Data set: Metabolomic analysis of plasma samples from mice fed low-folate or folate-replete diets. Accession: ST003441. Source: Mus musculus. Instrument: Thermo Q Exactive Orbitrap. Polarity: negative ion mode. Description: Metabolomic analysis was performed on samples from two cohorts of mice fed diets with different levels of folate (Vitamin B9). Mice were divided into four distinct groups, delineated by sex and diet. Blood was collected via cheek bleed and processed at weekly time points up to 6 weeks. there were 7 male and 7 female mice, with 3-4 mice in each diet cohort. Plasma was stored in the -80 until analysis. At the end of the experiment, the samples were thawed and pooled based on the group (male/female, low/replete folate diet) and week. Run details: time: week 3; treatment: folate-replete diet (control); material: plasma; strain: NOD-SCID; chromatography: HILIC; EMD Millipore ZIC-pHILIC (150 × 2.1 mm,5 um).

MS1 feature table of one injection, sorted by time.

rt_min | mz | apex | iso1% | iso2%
9.49 | 267.073 | 5.6e4 | - | -
9.49 | 863.156 | 5.3e4 | - | -
9.49 | 374.037 | 4.7e4 | - | -
9.49 | 841.174 | 4.2e4 | - | -
9.51 | 521.034 | 3.0e5 | 19 | -
9.51 | 113.036 | 2.9e5 | - | -
9.51 | 646.052 | 1.1e5 | - | -
9.51 | 648.077 | 7.9e4 | - | -
9.51 | 257.078 | 6.8e4 | - | -
9.51 | 361.093 | 6.7e4 | - | -
9.51 | 888.021 | 4.8e4 | - | -
9.51 | 111.020 | 4.3e4 | - | -
9.51 | 648.048 | 3.8e4 | - | -
9.51 | 738.138 | 3.7e4 | - | -
9.51 | 815.029 | 3.5e4 | - | -
9.53 | 223.799 | 2.8e5 | - | -
9.53 | 391.104 | 2.1e5 | 14 | -
9.53 | 164.000 | 1.6e5 | - | -
9.53 | 243.018 | 1.1e5 | - | -
9.53 | 236.078 | 8.0e4 | - | -
9.53 | 409.100 | 6.1e4 | - | -
9.53 | 357.940 | 5.9e4 | - | -
9.53 | 433.975 | 5.4e4 | - | -
9.53 | 124.018 | 4.6e4 | - | -
9.53 | 395.111 | 4.3e4 | - | -
9.54 | 266.088 | 3.5e5 | 13 | -
9.54 | 273.000 | 2.4e5 | - | -
9.54 | 278.043 | 2.0e5 | - | -
9.54 | 401.947 | 1.3e5 | - | -
9.54 | 453.928 | 1.2e5 | - | -
9.54 | 115.004 | 1.1e5 | - | -
9.54 | 272.008 | 1.0e5 | - | -
9.54 | 479.925 | 9.7e4 | - | -
9.54 | 114.936 | 8.7e4 | - | -
9.54 | 270.096 | 8.3e4 | - | -
9.54 | 123.969 | 7.8e4 | - | -
9.54 | 488.106 | 7.7e4 | - | -
9.54 | 299.970 | 6.7e4 | - | -
9.54 | 223.029 | 5.9e4 | - | -
9.54 | 187.062 | 5.9e4 | - | -
9.54 | 123.972 | 5.9e4 | - | -
9.54 | 124.041 | 5.2e4 | - | -
9.54 | 153.028 | 4.9e4 | - | -
9.54 | 273.008 | 4.5e4 | - | -
9.54 | 425.040 | 4.1e4 | - | -
9.54 | 177.092 | 3.2e4 | - | -
9.56 | 363.092 | 8.6e4 | - | -
9.56 | 261.150 | 6.7e4 | - | -
9.56 | 174.829 | 4.6e4 | - | -
9.56 | 211.098 | 4.2e4 | - | -
9.56 | 533.136 | 3.8e4 | - | -
9.58 | 214.833 | 1.9e5 | - | -
9.58 | 225.796 | 1.6e5 | - | -
9.58 | 220.147 | 9.4e4 | - | -
9.58 | 298.973 | 8.1e4 | - | -
9.58 | 310.997 | 7.3e4 | - | -
9.58 | 216.831 | 7.1e4 | - | -
9.58 | 376.969 | 3.5e4 | - | -
9.60 | 168.837 | 1.6e5 | - | -
9.60 | 222.044 | 1.3e5 | - | -
9.60 | 419.958 | 7.0e4 | - | -
9.60 | 206.011 | 6.2e4 | - | -
9.60 | 218.011 | 5.5e4 | - | -
9.60 | 214.811 | 4.5e4 | - | -
9.60 | 418.115 | 3.5e4 | - | -
9.60 | 300.025 | 3.5e4 | - | -
9.62 | 170.834 | 2.6e5 | - | -
9.62 | 293.099 | 8.1e4 | - | -
9.62 | 218.811 | 7.7e4 | - | -
9.62 | 216.810 | 5.9e4 | - | -
9.62 | 215.812 | 5.1e4 | - | -
9.62 | 305.012 | 4.9e4 | - | -
9.62 | 405.919 | 3.3e4 | - | -
9.64 | 145.051 | 1.7e5 | - | -
9.64 | 225.100 | 1.4e5 | - | -
9.64 | 220.808 | 8.1e4 | - | -
9.64 | 202.120 | 6.8e4 | - | -
9.64 | 313.052 | 6.8e4 | - | -
9.64 | 99.045 | 5.9e4 | - | -
9.64 | 298.990 | 4.4e4 | - | -
9.66 | 286.912 | 2.2e5 | - | -
9.66 | 221.801 | 2.0e5 | 18 | -
9.66 | 210.932 | 1.9e5 | - | -
9.66 | 288.909 | 1.0e5 | - | -
9.66 | 144.067 | 7.0e4 | - | -
9.66 | 301.059 | 6.0e4 | - | -
9.66 | 170.046 | 5.4e4 | - | -
9.66 | 218.806 | 4.9e4 | - | -
9.66 | 269.965 | 4.6e4 | - | -
9.66 | 219.809 | 3.8e4 | - | -
9.68 | 324.094 | 1.9e5 | 10 | -
9.68 | 207.037 | 5.8e4 | - | -
9.68 | 265.020 | 4.6e4 | - | -
9.68 | 287.912 | 4.1e4 | - | -
9.68 | 358.881 | 3.5e4 | - | -
9.68 | 186.041 | 3.4e4 | - | -
9.68 | 220.937 | 3.4e4 | - | -
9.70 | 212.835 | 1.6e5 | - | -
9.70 | 188.940 | 4.9e4 | - | -
9.70 | 313.114 | 4.7e4 | - | -
9.70 | 134.047 | 3.5e4 | - | -
9.70 | 437.948 | 3.4e4 | - | -
9.70 | 204.914 | 3.3e4 | - | -
9.70 | 228.932 | 3.2e4 | - | -
9.72 | 199.073 | 1.0e5 | - | -
9.72 | 239.065 | 8.7e4 | - | -
9.72 | 86.025 | 8.1e4 | - | -
9.72 | 261.073 | 7.4e4 | - | -
9.72 | 193.036 | 6.9e4 | - | -
9.72 | 206.047 | 5.6e4 | - | -
9.72 | 209.935 | 5.1e4 | - | -
9.72 | 114.902 | 4.0e4 | - | -
9.74 | 251.032 | 2.5e5 | - | -
9.74 | 272.087 | 1.8e5 | - | -
9.74 | 310.903 | 1.1e5 | - | -
9.74 | 329.031 | 7.3e4 | - | -
9.74 | 896.909 | 6.5e4 | 39 | -
9.74 | 258.071 | 5.5e4 | - | -
9.74 | 243.063 | 4.8e4 | - | -
9.74 | 364.890 | 3.3e4 | - | -
9.76 | 233.925 | 1.3e5 | - | -
9.76 | 204.052 | 9.6e4 | - | -
9.76 | 234.922 | 8.2e4 | - | -
9.76 | 161.057 | 5.8e4 | - | -
9.76 | 268.902 | 3.6e4 | - | -
9.76 | 277.145 | 3.6e4 | - | -
9.78 | 355.979 | 2.3e5 | 17 | -
9.78 | 235.067 | 2.1e5 | - | -
9.78 | 265.083 | 1.7e5 | - | -
9.78 | 288.106 | 1.4e5 | - | -
9.78 | 144.028 | 1.1e5 | - | -
9.78 | 182.013 | 9.2e4 | - | -
9.78 | 279.998 | 7.2e4 | - | -
9.78 | 253.042 | 6.0e4 | - | -
9.78 | 231.982 | 5.4e4 | - | -
9.78 | 72.009 | 5.4e4 | - | -
9.78 | 292.085 | 5.2e4 | - | -
9.78 | 281.087 | 5.2e4 | - | -
9.78 | 236.106 | 5.2e4 | - | -
9.78 | 293.081 | 5.1e4 | - | -
9.78 | 413.085 | 5.0e4 | - | -
9.78 | 144.016 | 4.9e4 | - | -
9.78 | 255.039 | 4.2e4 | - | -
9.78 | 433.058 | 4.0e4 | - | -
9.78 | 164.003 | 3.9e4 | - | -
9.78 | 140.978 | 3.7e4 | - | -
9.78 | 243.071 | 3.7e4 | - | -
9.78 | 126.018 | 3.5e4 | - | -
9.78 | 235.954 | 3.3e4 | - | -
9.80 | 139.007 | 3.5e5 | - | -
9.80 | 446.152 | 2.0e5 | 18 | -
9.80 | 282.008 | 1.9e5 | - | -
9.80 | 194.906 | 1.5e5 | - | -
9.80 | 279.000 | 1.2e5 | 24 | -
9.80 | 238.109 | 1.1e5 | - | -
9.80 | 239.141 | 1.1e5 | - | -
9.80 | 308.043 | 1.1e5 | - | -
9.80 | 145.992 | 6.5e4 | - | -
9.80 | 294.180 | 6.1e4 | - | -
9.80 | 538.003 | 5.1e4 | - | -
9.80 | 275.024 | 4.6e4 | - | -
9.80 | 359.986 | 4.1e4 | - | -
9.80 | 315.124 | 3.7e4 | - | -
9.82 | 337.968 | 1.2e5 | - | -
9.82 | 77.029 | 7.1e4 | - | -
9.82 | 340.068 | 6.9e4 | - | -
9.82 | 337.078 | 6.9e4 | - | -
9.82 | 265.148 | 6.7e4 | - | -
9.82 | 238.040 | 5.8e4 | - | -
9.82 | 205.072 | 5.3e4 | - | -
9.82 | 284.990 | 4.5e4 | - | -
9.82 | 148.062 | 4.1e4 | - | -
9.82 | 364.038 | 3.7e4 | - | -
9.82 | 208.009 | 3.6e4 | - | -
9.82 | 159.993 | 3.4e4 | - | -
9.84 | 382.101 | 1.4e5 | 15 | -
9.84 | 201.077 | 5.0e4 | - | -
9.84 | 468.012 | 4.4e4 | - | -
9.84 | 188.000 | 3.4e4 | - | -
9.86 | 301.114 | 1.8e5 | - | -
9.86 | 219.993 | 7.8e4 | - | -
9.86 | 897.411 | 5.8e4 | - | -
9.86 | 260.078 | 5.6e4 | - | -
9.86 | 136.992 | 5.0e4 | - | -
9.86 | 273.071 | 4.7e4 | - | -
9.88 | 168.028 | 2.5e5 | - | -
9.88 | 404.003 | 1.3e5 | - | -
9.88 | 306.077 | 1.2e5 | - | -
9.88 | 397.989 | 1.1e5 | - | -
9.88 | 326.026 | 9.8e4 | - | -
9.88 | 488.163 | 8.4e4 | - | -
9.88 | 189.041 | 7.3e4 | - | -
9.88 | 483.139 | 6.9e4 | - | -
9.88 | 208.021 | 4.8e4 | - | -
9.88 | 323.096 | 4.5e4 | - | -
9.88 | 305.121 | 4.4e4 | - | -
9.88 | 342.140 | 4.2e4 | - | -
9.88 | 299.057 | 4.2e4 | - | -
9.88 | 293.043 | 3.9e4 | - | -
9.88 | 215.093 | 3.9e4 | - | -
9.88 | 363.148 | 3.4e4 | - | -
9.90 | 349.138 | 3.1e5 | - | -
9.90 | 147.043 | 2.7e5 | - | -
9.90 | 102.056 | 2.3e5 | - | -
9.90 | 107.067 | 1.9e5 | - | -
9.90 | 321.096 | 1.3e5 | - | -
9.90 | 299.104 | 9.7e4 | - | -
9.90 | 191.057 | 9.2e4 | - | -
9.90 | 320.012 | 8.7e4 | - | -
9.90 | 494.177 | 8.2e4 | - | -
9.90 | 327.109 | 6.9e4 | - | -
9.90 | 214.035 | 5.6e4 | - | -
9.90 | 343.077 | 5.5e4 | - | -
9.90 | 315.082 | 4.9e4 | - | -
9.90 | 174.096 | 4.7e4 | - | -
9.90 | 216.052 | 3.8e4 | - | -
9.90 | 118.041 | 3.4e4 | - | -
9.92 | 371.120 | 1.8e5 | - | -
9.92 | 131.088 | 7.4e4 | - | -
9.92 | 327.156 | 5.9e4 | - | -
9.92 | 133.046 | 5.7e4 | - | -
9.92 | 365.059 | 4.4e4 | - | -
9.92 | 387.094 | 4.1e4 | - | -
9.92 | 129.033 | 4.0e4 | - | -
9.94 | 343.124 | 2.9e5 | 16 | -
9.94 | 365.106 | 1.5e5 | - | -
9.94 | 157.062 | 1.1e5 | - | -
9.94 | 212.045 | 1.0e5 | - | -
9.94 | 132.080 | 9.4e4 | - | -
9.94 | 329.125 | 8.0e4 | - | -
9.94 | 387.141 | 7.9e4 | - | -
9.94 | 582.256 | 6.4e4 | - | -
9.94 | 146.051 | 4.9e4 | - | -
9.94 | 562.185 | 4.9e4 | - | -
9.96 | 236.063 | 2.4e5 | - | -
9.96 | 516.205 | 2.0e5 | 26 | -
9.96 | 385.177 | 1.9e5 | 20 | -
9.96 | 321.086 | 1.7e5 | - | -
9.96 | 568.246 | 1.1e5 | - | -
9.96 | 175.086 | 9.8e4 | - | -
9.96 | 185.057 | 7.2e4 | - | -
9.96 | 408.021 | 7.0e4 | - | -
9.96 | 146.040 | 6.9e4 | - | -
9.96 | 178.060 | 5.7e4 | - | -
9.96 | 217.072 | 5.2e4 | - | -
9.96 | 321.142 | 5.1e4 | - | -
9.96 | 269.076 | 4.9e4 | - | -
9.96 | 415.131 | 4.9e4 | - | -
9.96 | 363.133 | 4.2e4 | - | -
9.96 | 343.112 | 4.1e4 | - | -
9.96 | 84.009 | 3.9e4 | - | -
9.96 | 546.249 | 3.8e4 | - | -
9.96 | 533.976 | 3.2e4 | - | -
9.98 | 177.041 | 1.8e5 | - | -
9.98 | 426.032 | 1.4e5 | 23 | -
9.98 | 393.149 | 1.3e5 | - | -
9.98 | 156.031 | 7.6e4 | - | -
9.98 | 230.046 | 6.5e4 | - | -
9.98 | 356.040 | 6.2e4 | - | -
9.98 | 182.059 | 4.8e4 | - | -
9.98 | 214.069 | 4.8e4 | - | -
9.98 | 354.153 | 4.5e4 | - | -
9.98 | 184.062 | 3.9e4 | - | -
9.98 | 254.061 | 3.8e4 | - | -
9.98 | 252.019 | 3.6e4 | - | -
9.98 | 370.036 | 3.2e4 | - | -
10.00 | 283.105 | 2.3e5 | - | -
10.00 | 131.047 | 4.9e4 | - | -
10.00 | 305.087 | 3.2e4 | - | -
10.02 | 300.050 | 1.5e5 | - | -
10.02 | 302.035 | 6.9e4 | - | -
10.02 | 267.072 | 6.4e4 | - | -
10.02 | 379.122 | 4.9e4 | - | -
10.02 | 242.997 | 4.8e4 | - | -
10.02 | 252.037 | 4.5e4 | - | -
10.04 | 357.140 | 7.9e4 | - | -
10.04 | 186.041 | 4.3e4 | - | -
10.04 | 329.109 | 3.9e4 | - | -
10.06 | 245.013 | 3.0e5 | 11 | -
10.06 | 142.051 | 1.6e5 | - | -
10.06 | 334.119 | 1.2e5 | - | -
10.06 | 137.036 | 9.0e4 | - | -
10.06 | 115.004 | 8.8e4 | - | -
10.06 | 356.101 | 5.2e4 | - | -
10.06 | 222.036 | 4.0e4 | - | -
10.08 | 320.092 | 4.7e4 | - | -
10.10 | 92.048 | 3.7e5 | - | -
10.10 | 297.071 | 1.9e5 | - | -
10.10 | 182.044 | 1.6e5 | - | -
10.10 | 292.061 | 1.2e5 | - | -
10.10 | 154.012 | 1.2e5 | - | -
10.10 | 119.030 | 1.0e5 | - | -
10.10 | 133.028 | 9.1e4 | - | -
10.10 | 174.997 | 4.6e4 | - | -
10.12 | 136.038 | 3.5e5 | - | -
10.12 | 388.984 | 2.1e5 | - | -
10.12 | 119.017 | 1.9e5 | - | -
10.12 | 479.158 | 1.4e5 | 21 | -
10.12 | 136.044 | 7.8e4 | - | -
10.12 | 311.007 | 7.0e4 | - | -
10.12 | 243.063 | 6.7e4 | - | -
10.12 | 264.987 | 4.7e4 | - | -
10.12 | 177.021 | 3.8e4 | - | -
10.12 | 410.973 | 3.5e4 | - | -
10.14 | 199.016 | 1.4e5 | - | -
10.14 | 383.974 | 5.9e4 | - | -
10.14 | 331.037 | 5.1e4 | - | -
10.14 | 466.961 | 4.5e4 | - | -
10.14 | 348.129 | 3.2e4 | - | -
10.16 | 241.095 | 8.5e4 | - | -
10.16 | 78.959 | 6.1e4 | - | -
10.16 | 474.147 | 4.8e4 | - | -
10.16 | 272.884 | 4.7e4 | - | -
10.16 | 624.148 | 4.6e4 | - | -
10.16 | 194.013 | 3.2e4 | - | -
10.18 | 248.984 | 1.7e5 | - | -
10.18 | 326.962 | 1.7e5 | - | -
10.18 | 212.963 | 8.9e4 | - | -
10.18 | 243.049 | 5.5e4 | - | -
10.18 | 404.940 | 5.2e4 | - | -
10.18 | 197.958 | 5.1e4 | - | -
10.18 | 209.935 | 3.6e4 | - | -
10.20 | 210.932 | 1.3e5 | - | -
10.20 | 192.989 | 1.2e5 | - | -
10.20 | 240.001 | 7.6e4 | - | -
10.20 | 254.034 | 7.5e4 | - | -
10.20 | 135.945 | 6.0e4 | - | -
10.20 | 221.067 | 5.6e4 | - | -
10.20 | 154.999 | 5.3e4 | - | -
10.20 | 211.002 | 3.9e4 | - | -
10.20 | 202.036 | 3.8e4 | - | -
10.20 | 513.123 | 3.3e4 | - | -
10.22 | 268.086 | 1.3e5 | - | -
10.22 | 335.063 | 3.8e4 | - | -
10.23 | 286.912 | 2.0e5 | - | -
10.23 | 147.041 | 8.0e4 | - | -
10.23 | 79.957 | 4.0e4 | - | -
10.23 | 277.057 | 4.0e4 | - | -
10.23 | 475.966 | 3.3e4 | - | -
10.25 | 292.892 | 3.4e5 | - | -
10.25 | 233.925 | 1.7e5 | - | -
10.25 | 73.030 | 1.1e5 | - | -
10.25 | 234.922 | 1.1e5 | - | -
10.25 | 288.909 | 8.9e4 | - | -
10.25 | 316.982 | 3.4e4 | - | -
10.27 | 164.057 | 2.2e5 | - | -
10.27 | 227.093 | 3.3e4 | - | -
10.29 | 296.087 | 3.3e5 | 9 | -
10.29 | 318.069 | 8.9e4 | - | -
10.29 | 467.142 | 5.8e4 | - | -
10.29 | 313.931 | 5.2e4 | - | -
10.29 | 363.984 | 4.0e4 | - | -
10.29 | 364.890 | 3.5e4 | - | -
10.31 | 112.041 | 1.4e5 | - | -
10.31 | 256.094 | 9.5e4 | - | -
10.31 | 190.018 | 8.6e4 | - | -
10.31 | 370.870 | 7.9e4 | - | -
10.31 | 253.033 | 5.3e4 | - | -
10.31 | 311.902 | 4.8e4 | - | -
10.33 | 166.015 | 2.3e5 | - | -
10.33 | 155.947 | 2.0e5 | 13 | -
10.33 | 232.011 | 1.7e5 | - | -
10.33 | 122.025 | 1.2e5 | - | -
10.33 | 293.891 | 7.4e4 | - | -
10.33 | 207.830 | 6.6e4 | - | -
10.33 | 411.091 | 5.0e4 | - | -
10.33 | 74.025 | 4.1e4 | - | -
10.33 | 288.006 | 4.1e4 | - | -
10.33 | 272.003 | 3.9e4 | - | -
10.33 | 192.019 | 3.6e4 | - | -
10.33 | 312.900 | 3.5e4 | - | -
10.33 | 648.201 | 3.4e4 | - | -
10.35 | 210.029 | 2.8e5 | - | -
10.35 | 203.068 | 2.7e5 | 7 | -
10.35 | 185.057 | 2.2e5 | - | -
10.35 | 78.959 | 1.1e5 | - | -
10.35 | 357.105 | 8.8e4 | - | -
10.35 | 296.039 | 8.0e4 | - | -
10.35 | 406.903 | 6.6e4 | - | -
10.35 | 77.970 | 3.4e4 | - | -
10.37 | 193.036 | 2.0e5 | - | -
10.37 | 225.050 | 1.0e5 | - | -
10.37 | 133.015 | 8.9e4 | - | -
10.37 | 325.114 | 5.2e4 | - | -
10.37 | 103.004 | 4.9e4 | - | -
10.37 | 141.067 | 4.1e4 | - | -
10.37 | 240.063 | 3.6e4 | - | -
10.39 | 336.899 | 2.2e5 | - | -
10.39 | 328.982 | 6.7e4 | - | -
10.39 | 335.903 | 5.8e4 | - | -
10.39 | 398.973 | 4.9e4 | - | -
10.39 | 396.866 | 4.6e4 | - | -
10.39 | 116.960 | 3.4e4 | - | -
10.41 | 156.944 | 1.6e5 | - | -
10.41 | 251.004 | 1.3e5 | - | -
10.41 | 180.959 | 5.2e4 | - | -
10.41 | 294.889 | 5.0e4 | - | -
10.41 | 338.896 | 4.4e4 | - | -
10.41 | 157.015 | 4.1e4 | - | -
10.41 | 244.906 | 3.9e4 | - | -
